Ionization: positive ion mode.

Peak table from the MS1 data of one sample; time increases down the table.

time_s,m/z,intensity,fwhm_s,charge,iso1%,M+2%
1037,686.634,3.5e1,6,-,-,-
1037,563.522,3.1e1,8,-,-,-
1037,547.502,2.5e1,6,-,-,-
1037,685.647,2.4e1,4,-,-,-
1037,673.649,2.4e1,4,-,-,-
1037,619.450,2.1e1,4,-,-,-
1037,399.310,3.6e1,6,-,-,-
1037,642.585,3.5e1,3,-,-,-
1037,589.533,3.5e1,4,-,-,-
1037,512.517,2.7e1,8,-,-,-
1037,359.258,1.4e1,5,-,-,-
1037,530.460,1.4e1,5,-,-,-
1037,479.446,1.0e1,4,-,-,-
1038,443.335,3.8e1,14,-,-,-
1038,569.567,2.8e1,4,-,-,-
1038,766.705,2.0e1,6,-,-,-
1039,602.564,3.9e1,7,-,-,-
1039,698.645,3.0e1,6,-,-,-
1039,250.179,1.2e1,6,-,-,-
1039,182.194,3.7e1,14,-,-,-
1039,487.360,3.2e1,3,-,-,-
1039,668.632,2.7e1,5,-,-,-
1039,687.648,2.7e1,3,-,-,-
1039,510.504,2.6e1,6,-,-,-
1039,103.960,2.2e1,9,-,-,-
1039,712.656,2.1e1,4,-,-,-
1039,667.672,1.8e1,5,-,-,-
1039,149.025,1.4e1,9,-,-,-
1040,703.677,3.9e1,7,-,-,-
1040,557.471,1.9e1,5,-,-,-
1040,331.211,1.4e1,8,-,-,-
1040,588.545,3.6e1,6,-,-,-
1040,670.614,2.8e1,4,-,-,-
1040,481.443,1.5e1,5,-,-,-
1041,577.543,3.8e1,9,-,-,-
1041,736.700,2.7e1,5,-,-,-
1041,731.693,1.9e1,7,-,-,-
1041,760.697,1.6e1,6,-,-,-
1041,504.463,1.2e1,4,-,-,-
1041,157.090,7.9e0,5,-,-,-
1041,690.674,4.3e1,4,-,-,-
1041,548.514,3.4e1,9,-,-,-
1041,684.630,3.2e1,16,-,-,-
1041,689.659,2.7e1,7,-,-,-
1041,575.532,2.4e1,5,-,-,-
1041,555.566,2.0e1,3,-,-,-
1041,257.136,9.1e0,7,-,-,-
1042,547.492,2.6e1,4,-,-,-
1042,601.542,2.6e1,4,-,-,-
1042,519.466,1.8e1,4,-,-,-
1042,782.722,1.5e1,6,-,-,-
1042,644.614,3.9e1,5,-,-,-
1042,587.512,2.9e1,3,-,-,-
1042,124.091,1.6e1,3,-,-,-
1042,147.937,7.1e0,3,-,-,-
1043,704.690,3.5e1,5,-,-,-
1043,600.543,3.2e1,5,-,-,-
1043,265.970,3.2e1,7,-,-,-
1043,628.583,3.1e1,5,-,-,-
1043,720.693,3.1e1,4,-,-,-
1043,226.955,3.0e1,7,-,-,-
1043,528.536,2.1e1,7,-,-,-
1043,518.465,1.8e1,9,-,-,-
1043,670.601,3.1e1,5,-,-,-
1043,699.638,2.8e1,4,-,-,-
1043,626.646,2.3e1,5,-,-,-
1044,587.525,3.2e1,4,-,-,-
1044,716.710,3.2e1,4,-,-,-
1044,522.487,3.0e1,4,-,-,-
1044,504.439,1.8e1,4,-,-,-
1044,495.472,1.7e1,6,-,-,-
1044,655.590,3.0e1,8,-,-,-
1044,555.574,1.8e1,4,-,-,-
1044,780.750,1.3e1,5,-,-,-
1044,326.881,1.2e1,10,-,-,-
1045,562.538,4.2e1,3,-,-,-
1045,273.168,3.9e1,9,-,-,-
1045,506.463,1.8e1,6,-,-,-
1045,391.296,1.7e1,6,-,-,-
1045,149.937,1.0e1,7,-,-,-
1045,661.631,4.2e1,6,-,-,-
1045,540.539,4.1e1,10,-,-,-
1045,659.602,3.7e1,3,-,-,-
1045,687.636,3.0e1,5,-,-,-
1045,597.610,2.5e1,6,-,-,-
1045,569.580,2.2e1,10,-,-,-
1045,479.423,1.4e1,5,-,-,-
1045,250.183,9.1e0,3,-,-,-
1046,593.582,4.2e1,4,-,-,-
1046,716.674,3.1e1,5,-,-,-
1046,656.599,3.3e1,8,-,-,-
1046,182.188,2.7e1,4,-,-,-
1046,158.967,1.9e1,9,-,-,-
1047,534.493,3.5e1,6,-,-,-
1047,508.475,2.6e1,4,-,-,-
1047,599.535,2.4e1,4,-,-,-
1047,715.672,2.1e1,6,-,-,-
1047,521.486,1.9e1,4,-,-,-
1047,601.536,3.3e1,4,-,-,-
1047,629.562,3.0e1,5,-,-,-
1047,558.489,2.6e1,11,-,-,-
1047,559.487,2.3e1,10,-,-,-
1047,486.498,1.4e1,7,-,-,-
1048,629.575,3.1e1,12,-,-,-
1048,523.507,2.4e1,5,-,-,-
1048,102.093,1.6e1,4,-,-,-
1048,393.306,1.4e1,4,-,-,-
1048,515.424,1.3e1,3,-,-,-
1048,136.024,1.1e1,10,-,-,-
1048,540.546,3.4e1,3,-,-,-
1049,536.515,4.3e1,8,-,-,-
1049,614.537,4.1e1,5,-,-,-
1049,657.588,3.0e1,8,-,-,-
1049,724.674,2.5e1,4,-,-,-
1049,505.438,1.5e1,4,-,-,-
1049,500.512,1.3e1,6,-,-,-
1049,250.176,7.1e0,3,-,-,-
1049,631.588,4.2e1,12,-,-,-
1049,694.670,4.2e1,5,-,-,-
1049,675.621,3.4e1,5,-,-,-
1049,685.641,2.2e1,4,-,-,-
1049,484.476,1.8e1,5,-,-,-
1049,170.099,1.0e1,3,-,-,-
1050,567.555,3.9e1,12,-,-,-
1050,671.614,3.8e1,5,-,-,-
1050,537.512,3.4e1,7,-,-,-
1050,157.089,8.1e0,5,-,-,-
1050,595.602,4.0e1,4,-,-,-
1050,535.484,3.0e1,7,-,-,-
1050,532.494,2.3e1,3,-,-,-
1050,611.528,2.0e1,7,-,-,-
1051,668.630,4.2e1,3,-,-,-
1051,644.604,3.9e1,5,-,-,-
1051,551.522,3.5e1,4,-,-,-
1051,548.524,3.2e1,7,-,-,-
1051,522.509,2.7e1,7,-,-,-
1051,482.470,2.2e1,7,-,-,-
1051,581.577,3.7e1,7,-,-,-
1051,665.661,3.5e1,5,-,-,-
1051,641.596,3.0e1,5,-,-,-
1051,520.488,2.6e1,5,-,-,-
1051,726.666,2.2e1,4,-,-,-
1051,149.935,9.1e0,4,-,-,-
1051,812.720,8.1e0,6,-,-,-
1052,600.527,3.5e1,6,-,-,-
1052,696.670,3.3e1,5,-,-,-
1052,702.665,3.2e1,6,-,-,-
1052,655.584,2.1e1,5,-,-,-
1052,544.470,2.0e1,4,-,-,-
1052,680.586,1.7e1,3,-,-,-
1052,524.515,3.7e1,19,-,-,-
1052,531.464,2.0e1,8,-,-,-
1052,727.684,1.5e1,4,-,-,-
1052,111.023,7.1e0,4,-,-,-
1053,554.559,4.1e1,5,-,-,-
1053,637.635,3.9e1,9,-,-,-
1053,649.641,3.8e1,9,-,-,-
1053,600.553,3.3e1,6,-,-,-
1053,561.502,2.8e1,9,-,-,-
1053,643.574,2.6e1,4,-,-,-
1053,507.455,2.1e1,6,-,-,-
1053,102.092,1.7e1,3,-,-,-
1053,808.741,8.8e0,6,-,-,-
1053,182.192,4.2e1,7,-,-,-
1053,615.562,3.3e1,6,-,-,-
1053,612.527,1.9e1,4,-,-,-
1053,477.412,1.8e1,4,-,-,-
1054,182.197,4.2e1,5,-,-,-
1054,663.659,3.7e1,6,-,-,-
1054,627.540,2.0e1,2,-,-,-
1054,112.107,1.0e1,3,-,-,-
1054,565.555,3.1e1,4,-,-,-
1054,597.605,2.4e1,7,-,-,-
1054,546.508,2.3e1,3,-,-,-
1055,273.174,3.7e1,11,-,-,-
1055,452.401,9.1e0,5,-,-,-
1055,677.651,3.2e1,6,-,-,-
1055,699.649,3.0e1,3,-,-,-
1055,560.500,2.3e1,3,-,-,-
1056,615.572,3.1e1,5,-,-,-
1056,522.499,2.4e1,5,-,-,-
1056,585.506,2.0e1,6,-,-,-
1056,116.110,1.8e1,4,-,-,-
1057,562.525,4.2e1,8,-,-,-
1057,644.591,3.8e1,4,-,-,-
1057,535.510,2.7e1,3,-,-,-
1057,762.742,2.1e1,5,-,-,-
1057,508.483,1.9e1,4,-,-,-
1057,506.479,1.3e1,4,-,-,-
1057,654.625,4.3e1,4,-,-,-
1057,102.090,1.6e1,3,-,-,-
1057,788.751,1.2e1,4,-,-,-
1057,783.739,9.1e0,6,-,-,-
1058,628.589,3.2e1,5,-,-,-
1058,553.543,3.1e1,8,-,-,-
1058,537.912,2.5e1,4,-,-,-
1058,141.141,2.5e1,3,-,-,-
1058,841.781,1.8e1,4,-,-,-
1058,584.620,1.7e1,7,-,-,-
1058,816.739,9.1e0,4,-,-,-
